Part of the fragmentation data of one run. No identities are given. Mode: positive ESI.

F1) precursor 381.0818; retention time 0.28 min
peakList = [(70.878, 43), (185.035, 56), (197.143, 36), (239.072, 25), (346.126, 32), (365.966, 24), (381.079, 1000)]

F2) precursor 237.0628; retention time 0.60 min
peakList = [(98.044, 395), (98.974, 1000), (110.032, 366), (111.017, 459), (112.992, 413), (113.962, 413), (120.081, 413), (124.021, 523), (127.016, 401), (129.022, 395), (131.004, 378), (138.992, 419), (141.090, 395), (146.995, 424), (161.015, 384), (166.068, 372), (168.084, 430), (175.076, 390), (182.032, 395), (188.931, 372), (192.996, 378), (196.113, 593), (201.002, 360), (207.001, 378), (212.075, 796), (212.108, 791), (216.983, 366), (219.020, 471)]

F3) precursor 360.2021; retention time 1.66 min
peakList = [(49.020, 89), (84.083, 120), (85.029, 104), (91.035, 135), (101.024, 101), (102.092, 1000), (103.096, 107), (123.116, 210), (124.123, 127), (127.039, 94), (128.108, 200), (137.018, 104), (161.040, 101), (163.016, 109), (185.181, 84), (189.973, 91), (197.956, 112), (198.973, 140), (212.092, 91), (220.978, 89), (226.930, 109), (227.988, 99), (234.034, 86), (241.976, 106), (274.086, 87), (307.861, 99), (331.224, 107), (360.203, 309)]

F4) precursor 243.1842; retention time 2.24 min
peakList = [(81.070, 88), (84.080, 105), (85.065, 49), (95.085, 69), (102.091, 1000), (103.095, 80), (123.117, 357), (128.106, 61), (184.170, 51)]

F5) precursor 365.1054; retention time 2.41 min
peakList = [(109.028, 95), (116.963, 91), (131.001, 86), (140.001, 97), (167.025, 90), (168.139, 117), (170.914, 101), (172.096, 99), (199.093, 122), (216.974, 135), (227.131, 110), (230.197, 104), (234.028, 117), (234.990, 117), (240.972, 84), (246.964, 106), (251.966, 108), (255.029, 102), (256.963, 86), (258.943, 97), (263.957, 154), (271.028, 90), (305.911, 93), (308.866, 91), (320.933, 95), (337.195, 104), (347.089, 95), (365.107, 1000)]

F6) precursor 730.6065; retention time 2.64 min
peakList = [(110.071, 292), (116.071, 792), (117.074, 133), (129.102, 1000), (130.111, 125), (136.074, 679), (187.082, 198), (202.127, 143), (222.123, 152), (231.123, 115), (244.088, 143), (249.097, 133), (266.122, 143), (279.134, 187), (321.187, 118), (339.211, 114), (347.226, 163), (352.181, 120), (354.181, 188), (357.218, 150), (382.161, 136), (440.235, 115), (538.271, 115), (648.329, 121), (666.865, 125), (667.353, 130), (677.401, 140), (697.262, 127)]

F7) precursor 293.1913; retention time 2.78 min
peakList = [(84.080, 108), (99.045, 159), (101.024, 114), (102.091, 696), (103.094, 55), (123.117, 349), (128.107, 62), (145.050, 634), (146.051, 49), (184.169, 68), (202.108, 1000), (203.111, 144), (204.111, 49), (228.123, 81)]

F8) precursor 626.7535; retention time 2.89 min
peakList = [(84.044, 428), (102.056, 398), (130.088, 314), (136.077, 510), (147.111, 533), (168.067, 260), (173.129, 311), (189.092, 271), (222.093, 413), (240.097, 360), (250.080, 309), (255.037, 271), (258.107, 393), (268.091, 755), (269.105, 309), (279.086, 365), (284.164, 301), (286.106, 1000), (301.096, 255), (310.175, 896), (415.153, 319), (421.207, 271), (480.165, 252), (484.165, 439), (486.178, 258), (540.269, 421), (566.274, 354), (624.040, 250)]

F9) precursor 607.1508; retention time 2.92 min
peakList = [(136.043, 46), (146.068, 80), (226.023, 45), (235.102, 41), (237.951, 47), (241.132, 41), (284.799, 41), (301.073, 1000), (302.079, 235), (302.121, 44), (303.071, 134), (307.091, 41), (319.080, 58), (325.106, 60), (329.067, 83), (330.067, 68), (352.994, 50), (360.171, 44), (388.950, 51), (422.974, 62), (433.145, 43), (456.397, 49), (489.514, 50), (508.837, 42), (528.858, 49), (537.087, 47), (546.763, 41), (555.236, 45)]

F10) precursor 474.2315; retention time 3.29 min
peakList = [(92.047, 64), (99.047, 170), (102.092, 118), (110.095, 69), (115.039, 91), (121.098, 59), (123.118, 130), (124.039, 62), (124.120, 64), (156.078, 101), (158.077, 64), (159.032, 176), (159.063, 64), (192.008, 70), (202.134, 61), (203.055, 412), (204.065, 65), (216.122, 281), (217.132, 77), (220.086, 80), (249.925, 62), (260.112, 1000), (261.115, 169), (286.129, 198), (290.113, 67), (353.088, 92), (365.939, 60), (474.235, 168)]

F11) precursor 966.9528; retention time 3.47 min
peakList = [(86.096, 411), (147.111, 232), (173.129, 220), (185.093, 215), (189.087, 223), (201.124, 251), (203.102, 238), (213.088, 815), (215.141, 296), (231.098, 1000), (232.099, 251), (243.134, 291), (298.179, 303), (308.162, 401), (310.176, 774), (312.157, 365), (326.171, 961), (327.176, 230), (344.182, 445), (345.182, 238), (439.219, 256), (455.211, 424), (473.227, 639), (524.238, 391), (540.267, 583), (542.247, 328), (655.332, 426), (656.332, 270)]

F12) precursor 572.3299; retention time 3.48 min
peakList = [(110.072, 328), (183.150, 1000), (184.155, 253), (211.145, 473), (224.115, 143), (252.109, 453), (266.115, 131), (282.181, 381), (298.180, 180), (308.180, 408), (308.683, 156), (318.201, 203), (334.187, 519), (335.183, 149), (349.163, 210), (351.183, 143), (361.158, 186), (365.207, 456), (365.705, 200), (379.173, 169), (414.233, 225), (415.265, 197), (448.225, 211), (449.233, 133), (456.780, 159), (502.235, 131), (519.270, 199), (545.285, 162)]

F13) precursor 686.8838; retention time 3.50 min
peakList = [(110.071, 366), (119.082, 928), (178.050, 177), (183.150, 961), (184.152, 148), (187.106, 138), (195.076, 878), (202.118, 235), (205.120, 258), (211.144, 578), (212.104, 152), (230.115, 1000), (231.115, 403), (252.110, 535), (265.131, 134), (282.182, 483), (334.191, 245), (365.206, 587), (379.171, 194), (405.223, 205), (413.732, 177), (414.235, 212), (448.231, 377), (456.276, 187), (474.246, 158), (519.266, 241), (572.330, 138), (666.355, 183)]

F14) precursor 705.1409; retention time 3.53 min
peakList = [(84.045, 167), (110.069, 101), (112.087, 101), (133.061, 159), (136.078, 183), (157.110, 143), (167.164, 107), (181.100, 129), (183.151, 176), (211.141, 155), (229.156, 1000), (230.153, 157), (242.149, 111), (296.702, 99), (303.091, 102), (324.672, 113), (344.745, 120), (366.122, 163), (432.706, 102), (524.775, 110), (531.005, 97), (536.115, 108), (544.989, 113), (566.411, 102), (579.349, 102), (631.104, 107), (644.029, 130), (663.791, 107)]

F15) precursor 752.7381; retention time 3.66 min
peakList = [(86.100, 184), (105.068, 203), (115.088, 184), (119.050, 203), (130.052, 206), (136.077, 852), (156.084, 223), (157.065, 195), (157.104, 256), (169.134, 494), (183.151, 324), (184.149, 300), (197.133, 404), (198.122, 283), (199.110, 264), (199.146, 289), (202.128, 223), (211.143, 1000), (226.119, 731), (226.153, 228), (227.103, 464), (310.212, 354), (340.189, 442), (351.375, 212), (423.796, 195), (452.213, 264), (600.280, 236), (747.375, 212)]

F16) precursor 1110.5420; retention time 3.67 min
peakList = [(138.055, 161), (183.149, 289), (184.111, 95), (197.090, 110), (211.145, 136), (284.125, 119), (286.175, 1000), (287.178, 175), (334.008, 104), (365.105, 117), (566.813, 112), (661.775, 95), (678.250, 121), (720.836, 95), (819.743, 117), (820.848, 100), (859.746, 104), (900.749, 126), (903.370, 110), (927.663, 126), (1009.454, 107), (1023.224, 100), (1023.860, 102), (1038.734, 97), (1041.998, 121), (1079.788, 104), (1107.999, 124), (1108.720, 110)]

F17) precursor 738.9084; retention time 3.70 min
peakList = [(126.055, 130), (130.086, 126), (148.119, 115), (169.135, 360), (183.148, 726), (184.151, 204), (197.129, 204), (198.126, 324), (211.144, 943), (212.148, 228), (226.118, 694), (226.153, 208), (227.106, 326), (244.166, 1000), (245.167, 179), (310.209, 458), (340.183, 329), (355.159, 119), (452.213, 338), (471.229, 133), (568.305, 123), (584.303, 231), (584.806, 152), (585.308, 136), (600.264, 290), (682.868, 157), (699.337, 147), (738.915, 204)]

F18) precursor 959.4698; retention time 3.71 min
peakList = [(143.118, 59), (183.150, 216), (189.124, 79), (211.144, 245), (286.177, 1000), (287.180, 175), (385.248, 47), (858.412, 52), (858.895, 49)]

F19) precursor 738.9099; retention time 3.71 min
peakList = [(115.085, 223), (169.092, 128), (179.123, 150), (183.150, 527), (197.128, 171), (198.125, 495), (211.146, 1000), (212.145, 121), (226.120, 674), (226.155, 194), (227.103, 146), (244.166, 566), (310.214, 434), (312.186, 125), (340.187, 232), (341.190, 147), (343.229, 138), (367.235, 211), (407.263, 116), (438.241, 184), (439.235, 163), (440.235, 135), (452.314, 137), (584.317, 289), (584.808, 177), (600.269, 180), (699.340, 145), (738.908, 143)]

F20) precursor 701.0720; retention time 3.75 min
peakList = [(84.047, 347), (90.055, 301), (101.071, 547), (136.078, 434), (169.136, 650), (171.152, 378), (183.150, 373), (198.130, 545), (200.105, 854), (201.091, 617), (211.142, 1000), (226.119, 489), (227.103, 385), (233.126, 576), (243.150, 285), (268.169, 499), (325.185, 411), (354.179, 635), (365.201, 352), (367.236, 324), (378.277, 309), (414.234, 391), (425.248, 365), (453.245, 514), (524.326, 321), (644.004, 352), (677.402, 391), (678.386, 306)]

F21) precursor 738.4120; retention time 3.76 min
peakList = [(110.072, 298), (129.101, 322), (136.075, 543), (141.103, 352), (169.099, 622), (183.076, 620), (197.126, 406), (198.125, 511), (199.111, 363), (200.104, 1000), (226.119, 878), (226.151, 224), (227.103, 783), (268.166, 604), (289.185, 315), (323.173, 254), (339.239, 322), (340.186, 246), (360.152, 278), (367.235, 578), (368.237, 337), (381.235, 239), (411.222, 283), (467.262, 376), (480.323, 337), (566.324, 394), (567.323, 252), (575.820, 252)]

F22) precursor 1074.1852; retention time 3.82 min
peakList = [(133.060, 82), (138.056, 118), (171.081, 73), (183.149, 293), (185.129, 63), (186.079, 141), (189.086, 59), (189.124, 241), (197.125, 52), (201.075, 59), (204.086, 120), (211.145, 561), (270.148, 59), (286.176, 1000), (287.178, 201), (288.185, 56), (366.140, 72), (366.187, 57), (385.239, 109), (386.240, 74), (615.284, 51), (731.297, 52), (766.848, 60), (774.751, 68), (825.719, 52), (903.861, 55), (941.457, 52), (972.467, 51)]

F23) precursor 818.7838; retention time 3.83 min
peakList = [(115.088, 130), (136.076, 188), (169.135, 374), (170.138, 148), (171.149, 1000), (183.155, 158), (197.129, 188), (198.126, 320), (199.109, 184), (199.144, 706), (200.149, 276), (201.127, 145), (211.142, 308), (226.118, 818), (226.157, 147), (227.102, 401), (283.129, 187), (294.181, 126), (312.228, 298), (340.184, 225), (365.109, 117), (409.275, 138), (422.239, 136), (508.343, 146), (562.312, 115), (641.364, 133), (649.670, 136), (699.334, 173)]

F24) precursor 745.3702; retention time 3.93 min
peakList = [(70.065, 119), (79.017, 114), (116.057, 123), (136.075, 119), (152.087, 116), (175.072, 131), (181.044, 137), (183.149, 616), (188.125, 123), (212.151, 154), (229.121, 164), (252.123, 114), (261.096, 114), (284.155, 170), (286.176, 1000), (287.178, 206), (295.187, 111), (329.110, 173), (346.123, 121), (364.151, 114), (372.252, 119), (385.238, 118), (490.720, 112), (495.218, 118), (525.663, 111), (596.288, 114), (659.777, 133), (725.327, 118)]

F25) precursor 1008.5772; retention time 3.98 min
peakList = [(86.102, 163), (130.063, 240), (138.056, 262), (159.092, 226), (168.064, 196), (218.116, 182), (226.118, 475), (226.155, 275), (227.120, 205), (228.128, 156), (233.133, 167), (243.147, 215), (256.104, 270), (257.111, 167), (274.089, 149), (310.213, 189), (317.191, 165), (325.196, 275), (354.178, 466), (355.175, 198), (414.236, 1000), (415.232, 295), (510.318, 158), (552.317, 149), (663.401, 365), (744.933, 215), (796.429, 228), (965.540, 165)]

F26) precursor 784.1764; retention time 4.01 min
peakList = [(101.071, 653), (110.070, 793), (118.085, 288), (136.076, 395), (157.066, 261), (159.112, 280), (169.133, 824), (183.151, 520), (197.127, 314), (205.118, 640), (211.147, 331), (226.084, 556), (230.115, 271), (243.110, 834), (252.108, 396), (280.166, 466), (282.177, 347), (298.178, 280), (334.187, 306), (355.123, 367), (365.201, 304), (372.150, 1000), (440.230, 314), (448.232, 561), (468.217, 326), (485.231, 523), (598.321, 296), (729.407, 498)]

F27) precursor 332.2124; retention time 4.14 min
peakList = [(102.090, 113), (108.081, 104), (123.119, 118), (124.115, 1000), (125.117, 148), (143.101, 99), (154.943, 140), (156.137, 101), (169.987, 104), (176.074, 125), (192.984, 122), (202.898, 113), (203.068, 101), (219.956, 117), (222.941, 141), (229.974, 110), (230.091, 113), (245.016, 113), (253.942, 101), (256.157, 157), (259.964, 101), (268.947, 143), (272.939, 120), (284.196, 101), (290.912, 110), (304.110, 108), (305.870, 104), (332.211, 150)]

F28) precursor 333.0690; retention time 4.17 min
peakList = [(92.056, 78), (93.069, 82), (98.050, 75), (103.052, 94), (107.089, 122), (114.095, 109), (123.122, 94), (124.115, 155), (145.051, 93), (145.082, 97), (150.968, 96), (151.080, 103), (157.082, 118), (177.053, 112), (211.108, 87), (212.034, 82), (213.042, 82), (218.032, 75), (226.053, 91), (228.138, 104), (231.995, 79), (241.003, 81), (246.097, 94), (246.921, 81), (275.163, 93), (311.089, 78), (331.207, 76), (333.067, 1000)]

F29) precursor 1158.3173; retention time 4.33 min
peakList = [(86.097, 292), (169.133, 284), (199.180, 919), (215.140, 297), (227.177, 1000), (228.179, 390), (243.108, 360), (366.135, 385), (372.153, 304), (378.195, 326), (426.233, 471), (469.285, 358), (520.303, 294), (572.323, 517), (683.417, 351), (694.386, 551), (711.400, 289), (712.399, 427), (729.401, 282), (740.369, 287), (785.443, 341), (814.471, 343), (825.482, 297), (854.439, 289), (862.476, 728), (952.525, 311), (1143.651, 882), (1144.656, 500)]

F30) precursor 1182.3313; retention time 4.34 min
peakList = [(110.073, 217), (126.052, 219), (138.053, 253), (157.134, 198), (158.139, 215), (169.134, 213), (185.130, 676), (204.089, 213), (253.192, 202), (280.201, 206), (298.212, 1000), (306.189, 231), (366.143, 255), (408.217, 245), (448.230, 206), (485.238, 281), (525.341, 249), (572.313, 204), (572.829, 219), (636.372, 204), (782.463, 194), (785.943, 192), (804.423, 194), (862.473, 320), (907.520, 215), (933.515, 202), (1143.645, 423), (1146.644, 257)]

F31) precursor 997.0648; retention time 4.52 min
peakList = [(86.098, 370), (101.069, 457), (110.072, 333), (136.075, 375), (169.133, 658), (183.149, 539), (197.128, 530), (205.119, 1000), (211.148, 358), (226.116, 484), (227.103, 269), (230.112, 509), (252.110, 304), (280.164, 283), (282.185, 294), (298.176, 486), (299.172, 267), (325.183, 614), (340.161, 269), (396.223, 269), (408.215, 269), (473.242, 311), (519.268, 267), (572.329, 368), (580.378, 290), (603.345, 463), (604.841, 274), (609.384, 324)]

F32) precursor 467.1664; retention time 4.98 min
peakList = [(131.085, 111), (135.075, 111), (144.907, 111), (147.072, 118), (149.061, 111), (172.101, 86), (219.017, 86), (243.022, 92), (250.954, 86), (254.043, 94), (259.021, 101), (268.022, 98), (269.919, 104), (276.967, 98), (302.074, 98), (309.006, 104), (315.992, 127), (333.166, 98), (334.030, 101), (346.426, 86), (357.055, 86), (371.180, 92), (382.178, 103), (410.154, 99), (424.247, 106), (439.169, 106), (465.145, 128), (467.166, 1000)]

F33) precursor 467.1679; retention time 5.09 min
peakList = [(129.101, 120), (133.070, 322), (140.072, 95), (147.066, 113), (148.049, 106), (151.076, 194), (164.994, 118), (189.023, 102), (201.959, 114), (204.040, 114), (232.043, 104), (242.056, 107), (244.991, 90), (257.103, 95), (267.976, 106), (274.092, 129), (299.798, 93), (309.897, 90), (313.111, 100), (325.934, 95), (329.197, 97), (332.285, 93), (351.181, 109), (370.911, 106), (433.248, 100), (434.275, 93), (434.328, 95), (467.168, 1000)]

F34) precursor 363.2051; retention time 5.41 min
peakList = [(102.087, 98), (104.906, 100), (109.104, 93), (119.083, 93), (123.117, 112), (133.098, 89), (143.090, 96), (155.042, 100), (159.123, 95), (169.115, 104), (180.088, 95), (183.069, 271), (184.076, 93), (185.985, 107), (193.977, 89), (196.973, 126), (201.081, 359), (209.048, 98), (219.022, 101), (219.089, 563), (221.051, 98), (237.102, 1000), (238.105, 148), (255.109, 166), (278.132, 89), (290.120, 106), (345.199, 107), (363.200, 90)]

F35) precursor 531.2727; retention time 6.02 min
peakList = [(44.964, 117), (114.066, 84), (117.997, 105), (119.085, 194), (124.935, 103), (124.990, 96), (131.083, 82), (146.943, 87), (189.972, 99), (234.179, 87), (243.090, 91), (297.044, 106), (303.104, 105), (322.280, 87), (336.275, 110), (353.211, 93), (354.883, 89), (366.887, 94), (370.134, 86), (370.857, 87), (373.023, 101), (373.238, 89), (437.194, 1000), (438.199, 278), (439.200, 199), (448.797, 103), (464.184, 86), (507.085, 106)]

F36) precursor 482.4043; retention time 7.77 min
peakList = [(83.050, 115), (89.060, 739), (91.069, 86), (124.085, 88), (131.072, 82), (133.086, 1000), (134.091, 82), (139.015, 112), (160.005, 128), (164.938, 79), (172.002, 78), (176.938, 82), (177.113, 297), (195.126, 197), (199.175, 83), (222.914, 81), (227.070, 75), (239.147, 164), (254.104, 96), (266.978, 76), (268.123, 82), (274.982, 85), (281.014, 89), (283.177, 354), (284.183, 132), (288.879, 75), (396.878, 75), (469.200, 75)]

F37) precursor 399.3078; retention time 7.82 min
peakList = [(80.949, 46), (103.896, 34), (109.100, 34), (134.105, 38), (162.932, 35), (167.141, 35), (168.981, 31), (172.096, 144), (172.137, 32), (175.974, 42), (184.984, 37), (196.979, 31), (198.863, 31), (198.914, 31), (208.101, 34), (215.014, 29), (217.102, 65), (218.949, 38), (222.905, 32), (225.220, 38), (257.017, 32), (264.965, 46), (298.159, 38), (312.148, 30), (327.149, 32), (348.279, 31), (381.732, 34), (399.308, 1000)]

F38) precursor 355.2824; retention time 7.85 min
peakList = [(81.072, 148), (108.957, 115), (117.070, 91), (139.078, 95), (145.104, 71), (149.135, 133), (157.066, 88), (161.030, 77), (164.971, 111), (171.111, 100), (178.077, 133), (184.076, 120), (189.037, 78), (189.113, 80), (190.173, 82), (191.970, 78), (199.885, 117), (213.016, 97), (219.037, 80), (221.980, 88), (230.139, 89), (231.148, 88), (262.950, 117), (297.161, 73), (299.186, 102), (307.931, 109), (353.206, 73), (355.283, 1000)]

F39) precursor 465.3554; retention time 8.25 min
peakList = [(79.055, 140), (90.975, 91), (140.051, 114), (158.085, 123), (171.140, 112), (172.093, 121), (179.182, 112), (191.216, 107), (199.158, 79), (207.036, 117), (225.050, 84), (232.977, 102), (258.927, 82), (278.972, 88), (283.147, 89), (297.248, 107), (309.150, 100), (321.250, 100), (325.160, 93), (354.232, 84), (355.828, 82), (359.199, 89), (403.814, 77), (404.370, 91), (407.711, 91), (455.103, 77), (463.367, 84), (465.355, 1000)]

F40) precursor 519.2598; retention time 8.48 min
peakList = [(117.090, 71), (133.091, 51), (158.079, 51), (173.101, 78), (182.891, 52), (248.920, 74), (249.115, 53), (251.042, 54), (259.864, 57), (269.074, 50), (300.070, 61), (307.105, 53), (308.116, 70), (312.971, 52), (335.244, 56), (354.146, 79), (362.170, 52), (363.166, 65), (372.966, 59), (386.914, 53), (405.836, 50), (409.748, 68), (410.806, 52), (445.376, 52), (476.778, 50), (516.355, 73), (517.354, 65), (519.260, 1000)]

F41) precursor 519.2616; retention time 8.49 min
peakList = [(115.965, 72), (175.131, 76), (179.068, 86), (183.187, 60), (184.894, 71), (185.084, 60), (203.031, 61), (228.902, 61), (245.035, 74), (245.122, 92), (291.127, 102), (301.142, 65), (307.108, 94), (310.034, 59), (335.255, 65), (339.026, 70), (349.266, 64), (363.172, 151), (364.169, 66), (365.172, 76), (365.263, 65), (385.282, 70), (409.860, 67), (429.084, 67), (460.790, 63), (460.837, 64), (516.396, 65), (519.260, 1000)]

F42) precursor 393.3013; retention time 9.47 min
peakList = [(90.994, 69), (95.086, 65), (109.892, 54), (121.033, 148), (121.076, 55), (127.127, 61), (131.003, 76), (149.026, 1000), (150.028, 107), (155.002, 55), (158.079, 52), (163.008, 59), (167.037, 61), (177.130, 62), (184.892, 61), (190.076, 55), (226.950, 79), (237.038, 57), (243.090, 64), (251.127, 57), (321.325, 64), (335.219, 58), (345.228, 55), (348.171, 56), (355.258, 64), (375.216, 61), (391.212, 69), (393.301, 89)]

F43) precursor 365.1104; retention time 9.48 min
peakList = [(87.047, 94), (97.070, 137), (105.072, 85), (146.159, 126), (149.139, 95), (158.971, 99), (159.100, 104), (184.893, 154), (193.211, 85), (195.122, 106), (202.915, 104), (204.015, 119), (211.218, 85), (226.954, 90), (251.058, 89), (251.162, 99), (259.099, 112), (264.144, 87), (267.134, 107), (280.904, 102), (305.091, 101), (319.177, 97), (322.320, 101), (335.161, 116), (347.089, 89), (347.126, 131), (363.250, 151), (365.111, 1000)]

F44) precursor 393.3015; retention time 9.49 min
peakList = [(59.894, 81), (105.072, 97), (121.027, 77), (121.067, 81), (132.985, 77), (142.987, 88), (147.124, 73), (148.085, 117), (149.026, 1000), (150.032, 72), (158.084, 110), (167.038, 75), (172.098, 67), (182.155, 95), (184.076, 78), (184.891, 77), (188.095, 67), (190.082, 78), (235.175, 70), (253.220, 88), (254.145, 79), (260.099, 78), (280.968, 71), (281.197, 71), (301.112, 72), (352.394, 68), (379.259, 86), (393.301, 137)]

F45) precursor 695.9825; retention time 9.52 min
peakList = [(82.946, 301), (87.045, 1000), (87.064, 350), (117.092, 314), (133.994, 260), (145.089, 282), (163.150, 269), (177.012, 301), (203.132, 305), (204.152, 273), (226.959, 430), (229.155, 269), (255.163, 282), (261.175, 350), (291.221, 350), (291.250, 292), (292.908, 282), (315.205, 336), (341.192, 318), (359.114, 301), (365.114, 265), (380.957, 273), (417.254, 354), (476.304, 273), (565.385, 282), (589.387, 265), (612.443, 332), (675.451, 448)]

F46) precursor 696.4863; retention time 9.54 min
peakList = [(87.045, 1000), (88.059, 451), (99.078, 507), (117.096, 458), (118.107, 408), (120.085, 408), (146.003, 437), (158.973, 416), (172.986, 408), (184.896, 416), (190.908, 556), (203.131, 753), (240.880, 556), (256.165, 458), (261.223, 549), (335.257, 430), (341.196, 690), (365.138, 430), (399.241, 458), (400.249, 423), (450.735, 437), (457.284, 451), (467.353, 465), (473.337, 444), (475.296, 549), (511.157, 416), (647.424, 423), (676.464, 641)]

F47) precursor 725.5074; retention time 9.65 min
peakList = [(87.046, 1000), (117.095, 564), (133.098, 489), (145.128, 466), (147.096, 466), (172.109, 444), (185.125, 436), (200.126, 985), (215.170, 549), (218.862, 466), (218.931, 451), (221.144, 511), (226.957, 699), (229.140, 474), (243.762, 436), (261.176, 767), (302.934, 496), (315.193, 594), (341.200, 511), (352.800, 556), (364.959, 436), (365.111, 504), (415.244, 519), (475.298, 872), (476.311, 617), (604.433, 489), (704.994, 549), (705.985, 459)]

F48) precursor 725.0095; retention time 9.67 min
peakList = [(74.877, 184), (87.046, 1000), (87.086, 215), (117.096, 215), (118.099, 169), (176.144, 178), (198.072, 175), (200.124, 378), (203.129, 226), (261.171, 172), (280.170, 195), (284.820, 209), (284.928, 178), (285.829, 291), (310.958, 212), (311.070, 192), (321.235, 175), (341.208, 365), (347.155, 189), (371.248, 184), (417.247, 201), (475.293, 198), (511.537, 291), (589.364, 246), (593.396, 178), (647.411, 184), (681.478, 195), (704.478, 331)]

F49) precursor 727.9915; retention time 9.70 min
peakList = [(87.047, 336), (107.094, 200), (151.026, 143), (172.105, 136), (175.133, 138), (184.089, 223), (215.072, 141), (230.957, 146), (258.176, 169), (284.820, 178), (327.783, 150), (337.287, 136), (346.191, 153), (358.959, 181), (363.307, 143), (365.108, 282), (398.966, 174), (417.261, 228), (457.288, 167), (475.308, 195), (515.340, 153), (591.402, 155), (686.463, 160), (704.992, 190), (705.086, 141), (706.011, 141), (726.440, 171), (727.992, 1000)]

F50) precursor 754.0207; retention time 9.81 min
peakList = [(87.044, 1000), (90.980, 343), (115.076, 370), (117.093, 338), (135.008, 296), (184.890, 361), (200.122, 556), (203.129, 472), (207.112, 287), (211.819, 282), (226.953, 394), (229.148, 282), (247.217, 329), (254.099, 329), (261.173, 625), (288.943, 319), (319.210, 361), (329.198, 282), (341.190, 347), (365.113, 639), (365.184, 310), (399.240, 384), (417.256, 333), (419.357, 296), (446.746, 292), (706.439, 356), (707.471, 356), (747.554, 301)]

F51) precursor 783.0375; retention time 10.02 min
peakList = [(87.045, 1000), (89.053, 192), (117.090, 236), (132.984, 187), (173.028, 157), (184.073, 197), (200.123, 174), (203.128, 485), (242.094, 157), (261.170, 264), (268.120, 177), (287.183, 162), (293.912, 149), (301.012, 149), (316.714, 164), (336.947, 194), (409.172, 154), (415.973, 152), (429.282, 177), (479.831, 157), (534.332, 157), (591.365, 169), (689.558, 164), (707.465, 264), (762.505, 274), (763.018, 385), (779.519, 211), (780.512, 276)]

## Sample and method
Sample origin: Homo sapiens
Acquired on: maXis
Run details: method: RPLC positive mode, maXis impact HD; material: breast milk
Project: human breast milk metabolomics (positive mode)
